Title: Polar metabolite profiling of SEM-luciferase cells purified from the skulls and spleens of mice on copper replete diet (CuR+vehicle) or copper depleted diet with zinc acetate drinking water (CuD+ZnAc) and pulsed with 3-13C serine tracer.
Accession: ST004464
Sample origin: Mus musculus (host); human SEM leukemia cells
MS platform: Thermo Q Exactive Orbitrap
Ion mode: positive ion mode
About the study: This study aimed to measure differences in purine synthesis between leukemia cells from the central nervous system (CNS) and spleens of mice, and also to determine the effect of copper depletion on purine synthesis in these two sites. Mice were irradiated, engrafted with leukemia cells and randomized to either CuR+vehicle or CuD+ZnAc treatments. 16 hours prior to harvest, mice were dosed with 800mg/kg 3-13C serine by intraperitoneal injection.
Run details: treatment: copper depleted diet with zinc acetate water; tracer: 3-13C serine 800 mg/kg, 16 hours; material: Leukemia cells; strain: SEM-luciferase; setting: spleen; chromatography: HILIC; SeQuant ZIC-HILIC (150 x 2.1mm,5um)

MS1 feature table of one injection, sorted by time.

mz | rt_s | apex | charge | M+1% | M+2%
709.902 | 873 | 7.2e4 | - | - | -
714.610 | 873 | 6.8e4 | - | - | -
82.013 | 873 | 4.7e4 | - | - | -
280.181 | 874 | 5.2e4 | - | - | -
118.082 | 875 | 1.2e5 | - | - | -
185.164 | 875 | 7.0e4 | - | - | -
101.071 | 877 | 3.8e5 | - | - | -
288.218 | 877 | 5.7e4 | - | - | -
166.049 | 878 | 5.3e4 | - | - | -
161.164 | 879 | 7.5e4 | - | - | -
139.075 | 879 | 5.1e4 | - | - | -
296.915 | 880 | 4.6e4 | - | - | -
228.155 | 881 | 5.1e4 | - | - | -
122.060 | 881 | 4.9e4 | - | - | -
204.085 | 881 | 4.8e4 | - | - | -
196.006 | 881 | 4.8e4 | - | - | -
830.427 | 881 | 4.4e4 | - | - | -
178.158 | 883 | 6.0e4 | - | - | -
377.307 | 883 | 5.1e4 | - | - | -
126.066 | 883 | 4.7e4 | - | - | -
208.059 | 885 | 5.8e4 | - | - | -
281.165 | 885 | 4.7e4 | - | - | -
166.097 | 886 | 5.6e4 | - | - | -
137.070 | 886 | 5.2e4 | - | - | -
189.134 | 887 | 2.4e5 | - | - | -
142.049 | 888 | 5.4e4 | - | - | -
160.132 | 888 | 4.6e4 | - | - | -
322.896 | 890 | 5.7e4 | - | - | -
165.067 | 891 | 7.7e4 | - | - | -
343.243 | 891 | 5.8e4 | - | - | -
234.181 | 891 | 5.1e4 | - | - | -
380.318 | 892 | 6.5e4 | - | - | -
184.096 | 892 | 5.5e4 | - | - | -
340.196 | 892 | 5.4e4 | - | - | -
415.367 | 892 | 5.3e4 | - | - | -
257.216 | 892 | 5.1e4 | - | - | -
236.124 | 892 | 4.7e4 | - | - | -
254.169 | 893 | 6.5e4 | - | - | -
163.071 | 893 | 6.2e4 | - | - | -
238.103 | 893 | 5.5e4 | - | - | -
221.000 | 893 | 5.4e4 | - | - | -
114.115 | 893 | 5.0e4 | - | - | -
207.122 | 893 | 4.9e4 | - | - | -
119.085 | 894 | 2.0e5 | - | - | -
202.107 | 894 | 6.4e4 | - | - | -
115.086 | 894 | 5.3e4 | - | - | -
477.340 | 894 | 4.7e4 | - | - | -
272.214 | 895 | 6.2e4 | - | - | -
118.082 | 895 | 6.0e4 | - | - | -
214.105 | 895 | 5.5e4 | - | - | -
150.091 | 895 | 4.4e4 | - | - | -
114.127 | 897 | 6.5e4 | - | - | -
170.153 | 897 | 5.1e4 | - | - | -
710.045 | 898 | 1.1e5 | - | - | -
710.188 | 898 | 7.2e4 | - | - | -
377.307 | 898 | 5.0e4 | - | - | -
163.147 | 900 | 7.4e4 | - | - | -
169.133 | 900 | 6.8e4 | - | - | -
234.913 | 900 | 5.8e4 | - | - | -
191.142 | 900 | 4.6e4 | - | - | -
256.257 | 900 | 4.6e4 | - | - | -
709.902 | 901 | 8.6e4 | - | - | -
262.880 | 901 | 8.1e4 | - | - | -
282.123 | 901 | 6.8e4 | - | - | -
123.116 | 901 | 6.1e4 | - | - | -
183.964 | 901 | 6.0e4 | - | - | -
258.199 | 901 | 5.4e4 | - | - | -
297.949 | 901 | 5.3e4 | - | - | -
139.075 | 901 | 5.3e4 | - | - | -
244.927 | 901 | 5.1e4 | - | - | -
226.141 | 901 | 5.0e4 | - | - | -
152.016 | 901 | 4.8e4 | - | - | -
168.101 | 903 | 7.4e4 | - | - | -
216.120 | 903 | 6.2e4 | - | - | -
88.021 | 904 | 8.5e4 | - | - | -
147.112 | 904 | 6.3e4 | - | - | -
193.122 | 904 | 4.5e4 | - | - | -
204.911 | 905 | 6.0e4 | - | - | -
243.053 | 906 | 5.7e4 | - | - | -
147.080 | 906 | 5.4e4 | - | - | -
137.070 | 906 | 5.1e4 | - | - | -
280.181 | 907 | 4.9e4 | - | - | -
226.068 | 907 | 4.7e4 | - | - | -
137.107 | 910 | 4.6e4 | - | - | -
82.013 | 911 | 5.8e4 | - | - | -
226.141 | 912 | 5.0e4 | - | - | -
119.085 | 913 | 2.1e5 | - | - | -
118.082 | 913 | 9.6e4 | - | - | -
307.256 | 913 | 5.6e4 | - | - | -
281.165 | 913 | 4.7e4 | - | - | -
72.044 | 914 | 6.4e4 | - | - | -
101.115 | 917 | 7.4e4 | - | - | -
461.181 | 918 | 7.4e4 | - | - | -
384.291 | 918 | 6.3e4 | - | - | -
297.231 | 918 | 6.0e4 | - | - | -
333.286 | 918 | 5.4e4 | - | - | -
167.106 | 918 | 5.2e4 | - | - | -
429.976 | 919 | 2.2e5 | - | - | -
228.155 | 919 | 9.0e4 | - | - | -
554.871 | 919 | 7.0e4 | - | - | -
